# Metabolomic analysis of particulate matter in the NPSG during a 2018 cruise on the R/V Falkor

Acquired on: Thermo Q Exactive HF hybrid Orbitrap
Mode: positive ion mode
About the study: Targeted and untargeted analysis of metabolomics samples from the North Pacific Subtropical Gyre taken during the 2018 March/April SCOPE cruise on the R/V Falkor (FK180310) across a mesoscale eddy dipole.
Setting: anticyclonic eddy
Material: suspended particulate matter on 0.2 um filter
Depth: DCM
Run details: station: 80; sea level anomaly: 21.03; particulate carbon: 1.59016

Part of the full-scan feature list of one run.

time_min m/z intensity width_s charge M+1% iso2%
5.57 290.160 4.0e5 472 - - -
5.57 272.970 2.7e5 247 - - -
5.59 353.936 1.5e6 233 - - -
5.59 312.041 1.3e6 325 - - -
5.59 292.175 3.9e5 443 - - -
5.59 195.138 2.6e5 479 - - -
5.62 124.084 2.6e5 474 - - -
5.63 204.123 6.8e5 35 - - -
5.63 278.160 4.1e5 470 - - -
5.68 133.099 4.7e5 22 - - -
5.68 380.228 4.6e5 422 - - -
5.68 376.233 3.6e5 380 - - -
5.70 123.103 3.3e5 17 - - -
5.71 118.086 2.6e8 21 1 6 -
5.71 124.100 3.3e7 20 - - -
5.71 119.084 1.0e6 19 - - -
5.71 334.186 5.9e5 473 - - -
5.71 233.915 5.3e5 225 - - -
5.72 123.097 8.7e5 22 - - -
5.72 141.066 8.0e5 20 1 10 -
5.72 322.186 4.0e5 302 - - -
5.72 348.202 4.0e5 422 - - -
5.72 117.756 2.8e5 15 - - -
5.72 118.419 2.6e5 16 - - -
5.77 225.112 2.6e5 467 - - -
5.82 288.181 3.1e5 439 - - -
5.83 139.075 5.9e5 495 - - -
5.86 123.100 5.4e5 236 - - -
5.88 318.191 5.2e5 452 - - -
5.89 153.077 1.0e6 23 - - -
5.91 113.060 4.2e5 479 - - -
6.00 111.081 9.1e5 486 - - -
6.09 190.107 2.7e5 99 - - -
6.09 197.117 2.6e5 391 - - -
6.09 139.143 2.6e5 20 - - -
6.10 169.086 9.6e5 479 - - -
6.12 123.081 2.4e6 488 - - -
6.12 171.102 3.2e5 479 - - -
6.15 160.097 1.9e6 21 - - -
6.29 138.055 9.6e6 22 1 7 -
6.33 176.128 3.4e5 18 - - -
6.47 186.113 3.8e5 26 - - -
6.47 112.051 2.9e5 17 - - -
6.54 185.092 1.2e6 19 1 8 -
6.54 175.108 6.9e5 24 1 9 -
6.54 109.065 5.5e5 479 - - -
6.56 170.118 8.8e5 24 1 9 -
6.56 158.081 3.1e5 25 - - -
6.56 125.060 2.8e5 479 - - -
6.57 209.084 5.9e5 17 - - -
6.62 139.050 3.5e5 36 - - -
6.65 177.036 5.7e5 19 - - -
6.69 152.057 2.4e7 17 1 5 1
6.69 162.113 7.1e6 18 1 7 -
6.69 153.054 5.1e5 22 - - -
6.69 135.030 2.8e5 18 - - -
6.71 155.054 7.3e6 17 1 4 -
6.71 174.039 1.9e6 18 1 5 -
6.71 168.066 7.8e5 266 - - -
6.71 213.110 3.5e5 14 - - -
6.77 146.118 6.1e5 18 - - -
6.83 148.097 3.6e6 19 1 7 -
6.83 236.149 7.4e5 19 - - -
6.84 180.102 1.1e6 17 1 11 -
6.87 173.092 9.1e5 16 - - -
6.90 121.032 7.9e6 15 1 4 4
6.90 165.058 2.0e6 16 - - -
6.90 147.047 8.4e5 15 1 8 -
6.90 180.044 4.9e5 125 - - -
6.92 160.097 5.0e6 17 - - -
6.92 166.086 4.2e5 20 - - -
6.96 161.100 4.0e5 17 - - -
7.01 72.081 3.6e5 34 - - -
7.03 104.071 1.1e6 140 - - -
7.03 80.132 3.2e5 18 - - -
7.04 181.031 5.4e5 86 - - -
7.06 126.137 7.5e5 19 - - -
7.07 191.074 4.4e5 16 - - -
7.07 197.009 2.8e5 66 - - -
7.09 122.081 1.8e6 15 - - -
7.12 62.061 5.2e6 379 - - -
7.21 139.018 2.3e6 134 - - -
7.21 171.113 1.1e6 488 - - -
7.27 155.081 1.4e7 15 1 8 1
7.34 189.098 3.6e5 15 - - -
7.43 158.118 4.0e5 18 - - -
7.45 176.128 2.6e5 16 - - -
7.46 70.066 4.0e5 19 - - -
7.46 77.110 3.5e5 15 - - -
7.48 116.071 3.1e6 16 1 6 -
7.48 122.108 8.8e5 15 - - -
7.48 194.118 2.8e5 527 - - -
7.48 283.907 2.6e5 30 - - -
7.49 123.115 3.7e6 16 1 6 -
7.49 186.954 3.1e5 33 - - -
7.49 184.956 2.7e5 33 - - -
7.51 243.958 3.1e5 35 - - -
7.54 143.082 3.0e6 16 1 7 -
7.54 227.980 1.6e6 35 1 11 -
7.54 225.983 1.4e6 35 - - -
7.56 241.960 3.2e5 37 - - -
7.63 152.071 1.6e6 313 - - -
7.63 165.071 2.7e5 126 - - -
7.69 144.102 2.5e6 17 1 8 -
7.71 164.067 8.9e6 124 1 10 15
7.71 141.051 1.6e6 113 1 13 16
7.72 124.041 1.2e6 126 - - -
7.74 123.041 9.8e6 133 1 5 14
7.75 106.087 3.5e5 23 - - -
7.75 82.014 3.3e5 117 - - -
7.86 250.988 1.0e7 382 1 2 -
7.86 265.004 9.8e5 389 - - -
7.86 268.014 7.4e5 356 - - -
7.86 166.086 6.3e5 16 - - -
7.86 166.046 4.2e5 51 1 15 18
7.87 61.040 6.9e5 251 - - -
7.93 132.102 3.6e7 17 1 7 -
7.93 292.014 3.6e5 382 - - -
7.99 160.097 1.2e6 23 1 8 -
8.16 63.027 4.2e5 17 - - -
8.19 135.047 9.1e7 18 1 5 5
8.21 162.113 4.5e6 21 1 8 -
8.21 193.089 7.8e5 9 1 11 -
8.22 131.070 2.9e5 12 - - -
8.24 146.118 2.9e6 20 1 9 -
8.24 179.074 7.6e5 20 1 10 -
8.24 136.047 6.8e5 18 - - -
8.24 160.133 3.7e5 17 - - -
8.27 757.017 4.3e5 44 - - -
8.27 759.014 3.6e5 44 - - -
8.30 129.066 5.0e6 15 1 6 -
8.30 137.052 2.7e5 9 - - -
8.34 755.020 3.3e5 45 - - -
8.45 88.113 3.4e5 25 - - -
8.62 236.149 1.2e6 15 1 11 -
8.69 101.108 3.6e5 11 - - -
8.77 212.095 2.1e6 187 - - -
8.77 159.076 3.0e5 20 - - -
8.80 134.081 2.6e5 17 - - -
8.86 148.106 2.1e6 18 1 10 -
8.88 165.132 4.3e5 19 - - -
8.98 74.097 1.7e7 8 1 4 -
8.98 176.128 9.9e5 16 1 10 -
9.09 116.119 4.8e5 9 - - -
9.14 124.087 2.6e5 14 - - -
9.17 365.550 2.6e5 38 - - -
9.18 186.160 3.3e5 7 - - -
9.18 95.044 3.2e5 137 - - -
9.18 269.125 3.1e5 7 - - -
9.18 723.052 2.6e5 51 - - -
9.20 104.107 2.0e7 6 1 6 -
9.20 252.144 2.0e6 10 1 11 -
9.20 287.044 6.0e5 52 - - -
9.21 337.051 2.5e5 49 - - -
9.23 393.050 9.5e5 52 - - -
9.23 660.064 5.9e5 45 - - -
9.23 495.063 4.3e5 46 - - -
9.24 713.066 1.6e7 52 1 15 80
9.24 711.069 1.4e7 52 1 17 -
9.24 717.061 7.1e6 52 - - -
9.24 709.073 6.5e6 52 1 15 -
9.24 719.058 3.0e6 53 1 7 -
9.24 446.054 2.4e6 51 1 18 61
9.24 552.060 2.1e6 42 - - -
9.24 553.059 1.9e6 42 - - -
9.24 707.076 1.5e6 55 - - -
9.24 551.062 1.4e6 43 - - -
9.24 497.060 1.3e6 46 - - -
9.24 285.047 1.0e6 52 - - -
9.24 555.056 9.9e5 45 - - -
9.24 605.063 7.7e5 35 - - -
9.24 607.060 7.0e5 38 - - -
9.24 283.050 6.0e5 51 - - -
9.24 606.062 5.4e5 31 - - -
9.24 658.067 5.2e5 43 - - -
9.24 101.108 4.6e5 6 - - -
9.24 609.057 4.1e5 35 - - -
9.24 871.078 3.7e5 16 - - -
9.24 420.550 3.2e5 37 - - -
9.24 656.070 2.9e5 45 - - -
9.24 312.547 2.7e5 37 - - -
9.24 549.065 2.6e5 38 - - -
9.26 338.050 3.5e6 57 - - -
9.26 340.047 2.8e6 58 - - -
9.26 444.057 2.0e6 51 1 24 -
9.26 177.044 1.8e6 53 - - -
9.26 336.053 1.7e6 58 - - -
9.26 179.041 1.7e6 56 - - -
9.26 499.057 1.7e6 46 - - -
9.26 342.044 1.1e6 58 - - -
9.26 391.053 9.9e5 52 - - -
9.26 450.048 5.7e5 52 - - -
9.26 872.076 5.3e5 30 - - -
9.26 873.075 5.1e5 29 - - -
9.26 121.068 5.0e5 4 - - -
9.26 419.552 4.6e5 36 - - -
9.26 339.048 4.4e5 46 - - -
9.26 389.056 4.3e5 53 - - -
9.26 418.553 4.3e5 35 - - -
9.26 417.555 3.7e5 39 - - -
9.26 344.041 2.8e5 53 - - -
9.27 874.074 6.0e5 34 1 72 65
9.27 395.047 5.4e5 53 - - -
9.27 311.548 2.6e5 38 - - -
9.29 127.087 4.2e5 5 - - -
9.29 114.559 3.0e5 89 - - -
9.31 115.087 1.0e6 4 - - -
9.31 103.087 9.1e5 4 - - -
9.31 556.054 6.0e5 44 - - -
9.31 181.038 5.3e5 57 - - -
9.31 130.098 3.8e5 6 - - -
9.31 73.077 3.4e5 5 - - -
9.31 164.128 3.1e5 5 - - -
9.32 554.057 1.8e6 43 - - -
9.32 716.062 1.4e6 48 - - -
9.32 501.054 1.2e6 47 - - -
9.32 550.063 8.6e5 46 - - -
9.32 442.060 7.3e5 52 - - -
9.32 503.051 6.0e5 47 - - -
9.32 718.059 5.6e5 49 - - -
9.32 603.066 3.5e5 37 - - -
9.32 608.059 3.4e5 38 - - -
9.34 721.055 9.2e5 52 1 7 -
9.34 604.065 2.9e5 33 - - -
9.35 60.064 1.3e6 7 - - -
9.35 662.061 4.0e5 46 - - -
9.35 117.114 2.6e5 4 - - -
9.37 60.058 3.7e5 7 - - -
9.41 205.986 5.0e5 63 - - -
9.44 125.038 3.4e5 6 - - -
9.44 183.984 3.0e5 58 - - -
9.47 195.010 4.0e5 69 - - -
9.50 196.007 3.0e6 69 - - -
9.50 179.074 1.6e6 23 - - -
9.50 207.984 5.5e5 68 1 12 41
9.50 172.991 4.2e5 61 - - -
9.50 94.546 3.2e5 42 - - -
9.52 194.010 3.7e6 69 - - -
9.52 200.008 9.8e5 58 - - -
9.52 198.004 7.4e5 58 - - -
9.52 170.994 5.6e5 63 - - -
9.52 211.984 4.2e5 73 - - -
9.52 164.960 3.6e5 64 - - -
9.54 152.983 1.2e6 68 1 12 82
9.54 181.986 2.6e5 56 1 18 -
9.55 209.987 6.3e5 76 - - -
9.55 166.957 4.6e5 52 1 12 -
9.58 198.011 3.0e6 58 1 7 -
9.58 289.929 7.3e5 17 1 26 51
9.58 287.932 4.8e5 16 1 24 -
9.58 123.100 3.9e5 268 - - -
9.58 168.961 3.3e5 54 - - -
9.60 156.984 1.9e6 56 1 5 30
9.60 258.110 9.1e5 13 1 9 -
9.60 176.092 6.9e5 13 1 10 -
9.60 115.958 3.9e5 31 - - -
9.60 174.995 3.1e5 59 - - -
9.61 293.931 2.7e5 18 - - -
9.66 182.033 7.7e6 27 1 2 45
9.66 141.006 2.1e6 22 1 4 44
9.66 132.077 7.1e5 18 - - -
9.66 198.997 6.3e5 6 1 24 57
9.66 159.017 6.2e5 28 1 13 47
9.66 186.028 3.8e5 25 - - -
9.66 200.043 3.1e5 50 - - -
9.66 142.007 2.9e5 16 - - -
9.67 193.053 2.3e6 13 1 8 5
9.67 152.071 7.6e5 417 1 12 -
9.67 183.034 6.5e5 30 - - -
9.67 93.074 5.2e5 12 - - -
9.67 240.023 4.8e5 17 1 23 44
9.67 214.975 3.5e5 13 - - -
9.67 190.108 3.2e5 15 - - -
9.67 90.056 2.8e5 11 - - -
9.69 157.074 7.7e5 16 1 7 9
9.69 111.069 3.1e5 16 - - -
9.72 82.014 9.3e5 198 - - -
9.73 138.091 3.2e6 432 1 9 -
9.75 123.041 2.4e7 198 1 4 14
9.75 124.041 3.0e6 198 1 6 -
9.75 181.031 2.9e6 194 - - -
9.75 166.065 2.9e6 198 - - -
9.75 197.009 1.2e6 195 - - -
9.75 239.022 5.3e5 185 - - -
9.75 165.051 4.3e5 143 - - -
9.75 126.022 3.2e5 18 - - -
9.75 269.011 2.7e5 193 - - -
9.75 94.547 2.6e5 34 - - -
9.76 183.029 8.6e5 194 - - -
9.76 165.071 5.5e5 199 - - -
9.76 155.982 4.5e5 194 - - -
9.76 231.983 2.8e5 193 1 28 -
9.78 199.042 6.0e5 195 - - -
9.79 225.021 6.0e5 193 1 24 -
9.79 313.000 4.2e5 194 - - -
9.79 275.071 2.7e5 11 - - -
9.81 164.067 2.0e7 198 1 11 -
9.81 209.048 8.9e5 18 1 8 -
9.82 124.087 3.6e5 522 - - -
9.85 62.061 7.1e6 71 1 3 -
9.93 147.076 1.5e6 15 1 6 -
9.93 130.050 9.2e5 15 - - -
9.93 94.546 2.7e5 35 - - -
10.01 336.202 2.6e5 198 - - -
10.01 204.123 2.5e5 28 - - -
10.07 360.150 5.8e5 13 1 14 -
10.08 372.191 6.1e5 13 - - -
10.10 168.066 3.5e5 421 - - -
10.11 171.113 5.1e5 206 - - -
10.13 312.041 8.8e5 62 - - -
10.14 90.056 6.5e5 14 - - -
10.25 104.071 9.3e5 58 - - -
10.28 124.076 2.7e5 392 - - -
10.55 94.546 2.7e5 18 - - -
10.57 353.056 5.5e5 27 1 10 -
10.72 309.041 4.8e5 111 - - -
10.81 148.060 3.3e6 15 1 6 -
10.82 130.050 7.2e5 15 - - -
10.82 84.045 5.5e5 15 - - -
10.94 367.094 1.3e6 104 - - -
11.10 182.078 2.9e5 198 - - -
11.35 141.051 3.9e6 199 1 13 15
11.35 122.007 4.1e5 194 - - -
11.47 100.025 5.5e5 198 - - -
11.66 100.076 5.1e5 669 - - -
11.79 166.046 7.0e5 198 - - -
12.07 97.992 2.7e6 198 - - -
12.07 115.076 3.2e5 530 - - -
12.10 94.546 2.6e5 15 - - -
12.13 312.041 7.1e5 83 - - -
12.13 111.081 6.1e5 600 - - -
12.14 99.045 2.5e5 518 - - -
12.23 139.018 5.3e6 198 - - -
12.23 180.045 1.1e6 198 1 7 -
12.26 334.186 2.8e5 207 - - -
12.28 97.065 7.6e5 570 - - -
12.54 151.035 4.7e5 197 - - -
12.54 140.021 2.6e5 198 - - -
12.88 296.046 1.3e6 179 - - -
12.90 95.086 4.9e5 546 - - -
12.90 211.133 2.7e5 412 - - -
12.91 353.936 1.2e6 311 1 5 -
12.91 137.096 3.2e5 515 - - -
12.97 250.988 1.6e7 70 1 2 -
12.97 144.982 3.4e6 644 - - -
12.97 268.014 1.1e6 74 - - -
12.97 137.983 5.0e5 47 - - -
13.03 260.001 2.1e6 60 - - -
13.03 575.977 5.0e5 20 - - -
13.05 480.005 8.7e5 21 - - -
13.05 460.983 3.9e5 19 - - -
13.08 822.992 1.3e6 20 1 24 -
13.08 765.495 3.0e5 16 1 70 31
13.09 133.028 2.1e7 29 - - -
13.09 248.022 1.2e7 27 - - -
13.09 363.015 6.2e6 25 - - -
13.09 593.003 4.8e6 20 1 8 -
13.09 478.010 4.8e6 23 - - -
13.09 707.998 3.1e6 20 1 12 27
13.09 250.018 1.2e6 27 - - -
13.09 135.024 1.0e6 29 - - -
13.11 465.926 7.9e6 29 1 16 -
13.11 276.965 3.9e6 46 - - -
13.11 580.920 3.2e6 27 - - -
13.11 695.914 2.8e6 26 - - -
13.11 350.932 2.3e6 33 1 14 25
13.11 292.942 1.8e6 38 - - -
13.11 368.943 6.4e5 30 - - -
13.11 367.958 6.3e5 28 1 17 25
13.11 293.991 4.0e5 33 1 17 24
13.11 448.899 3.9e5 23 - - -
13.11 94.546 3.1e5 33 - - -
13.11 236.985 2.8e5 54 - - -
13.12 94.046 2.9e6 490 - - -
13.12 338.342 7.9e5 195 - - -
13.12 494.869 6.1e5 33 1 36 49
13.12 355.934 5.3e5 311 - - -
13.12 95.044 4.4e5 278 - - -
13.12 282.279 3.3e5 174 - - -
13.12 111.092 2.8e5 230 - - -
13.12 276.196 2.6e5 410 - - -
13.14 146.980 1.6e6 645 - - -
13.14 582.916 1.2e6 27 - - -
13.14 294.975 8.6e5 37 1 15 23
13.14 292.014 5.4e5 66 - - -
13.14 824.988 4.9e5 20 - - -
13.14 699.908 2.6e5 20 - - -
13.15 391.958 5.8e6 32 1 17 27
13.15 317.991 2.7e6 38 1 16 21
13.15 230.995 2.6e6 28 - - -
13.15 467.922 2.4e6 29 1 12 12
13.15 246.021 1.4e6 60 - - -
13.15 481.904 1.3e6 29 - - -
13.15 697.911 1.2e6 26 - - -
13.15 333.969 1.1e6 38 1 6 -
13.15 810.908 1.1e6 24 - - -
13.15 594.999 1.1e6 20 - - -
13.15 365.011 7.4e5 22 - - -
13.15 407.936 6.7e5 29 - - -
13.15 581.920 6.0e5 28 - - -
